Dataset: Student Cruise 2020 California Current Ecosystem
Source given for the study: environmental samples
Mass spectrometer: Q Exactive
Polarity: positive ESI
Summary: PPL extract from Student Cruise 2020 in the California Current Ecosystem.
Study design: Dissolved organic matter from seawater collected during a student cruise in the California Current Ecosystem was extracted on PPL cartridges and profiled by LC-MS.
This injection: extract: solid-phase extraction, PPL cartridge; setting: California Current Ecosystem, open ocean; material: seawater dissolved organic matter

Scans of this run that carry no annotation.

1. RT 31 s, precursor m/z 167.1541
m/z  RA
84.9602  100.0
102.9706  26.7
120.9810  16.2
143.9968  6.4
167.1542  49.2

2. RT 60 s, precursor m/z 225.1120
m/z  RA
103.0394  12.6
122.0727  4.2
123.0806  46.4
136.0885  5.0
147.0804  7.5
151.0750  5.5
165.0909  10.4
179.1056  4.4
193.0859  100.0
207.1003  27.1
225.1096  64.9

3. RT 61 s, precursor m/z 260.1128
m/z  RA
96.0812  10.1
122.0600  9.4
136.0758  11.5
152.0706  32.0
154.0862  20.3
160.0970  12.3
164.0700  8.6
182.0815  20.1
186.0767  8.8
200.0917  13.9
214.1073  47.7
224.0912  16.8
242.1008  8.3
260.1093  100.0

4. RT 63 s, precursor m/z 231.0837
m/z  RA
81.0705  3.5
84.0449  3.1
95.0496  4.8
107.0859  3.0
109.0231  3.7
111.0444  4.8
123.0808  6.6
125.0602  3.4
139.0389  3.5
139.0757  4.6
158.0272  3.0
213.0682  4.4
213.1247  3.2
231.0838  100.0

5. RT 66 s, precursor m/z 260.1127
m/z  RA
122.0602  6.9
124.0759  6.8
136.0756  8.9
152.0704  23.9
154.0861  16.4
160.0969  12.4
182.0812  18.3
186.0758  7.6
200.0917  9.2
201.0693  7.4
214.1071  39.7
224.0915  17.0
242.1005  7.2
260.1105  100.0

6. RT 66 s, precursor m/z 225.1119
m/z  RA
122.0728  8.8
123.0806  48.1
147.0804  13.8
165.0908  7.3
193.0846  4.4
207.1013  100.0
225.1098  68.7

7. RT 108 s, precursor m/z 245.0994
m/z  RA
83.0497  4.5
110.0605  4.5
111.0442  5.8
123.0806  4.7
125.0599  4.5
135.0806  4.3
142.0500  6.0
146.0815  5.9
153.0545  6.0
167.0705  5.4
187.1119  5.9
209.0819  4.4
227.0833  4.6
245.0990  100.0

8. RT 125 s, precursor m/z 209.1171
m/z  RA
91.0547  2.6
93.0703  2.7
107.0861  2.6
121.0653  2.5
122.0728  4.4
123.0808  5.8
135.0805  23.5
136.0881  2.7
149.0961  61.8
167.0821  2.7
191.0823  3.4
191.1179  7.6
209.1153  100.0

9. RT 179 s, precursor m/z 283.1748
m/z  RA
89.0602  90.4
107.0858  40.8
113.0600  46.2
124.0758  42.2
135.0803  41.3
145.0858  42.3
147.0921  44.3
177.0898  42.4
219.1020  44.4
220.0968  46.8
238.1069  44.2
265.1183  100.0
265.1553  80.7
266.1020  85.0

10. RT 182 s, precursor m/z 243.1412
m/z  RA
97.0652  8.0
107.0858  8.5
109.0651  10.9
119.0858  9.1
123.0806  15.1
137.0598  12.1
147.0804  9.1
165.0545  9.0
165.0910  14.0
179.0703  11.9
179.1063  7.2
183.0654  7.5
207.1014  8.8
243.1418  100.0

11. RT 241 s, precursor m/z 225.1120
m/z  RA
97.0652  47.3
99.0444  73.3
109.0651  58.6
111.0443  92.6
119.0857  54.6
123.0806  48.6
133.1012  42.7
137.0961  56.4
161.0961  78.6
165.0909  100.0
179.1065  70.8
189.0909  43.7
207.1011  72.7
225.1104  72.5

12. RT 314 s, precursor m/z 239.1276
m/z  RA
99.0445  86.5
109.0651  38.2
123.0806  51.9
133.1012  53.0
137.0961  41.7
161.0960  79.3
163.0752  46.9
175.1117  53.3
179.1065  100.0
181.0858  54.5
193.1223  52.1
203.1066  47.7
221.1171  59.5
239.1260  50.8
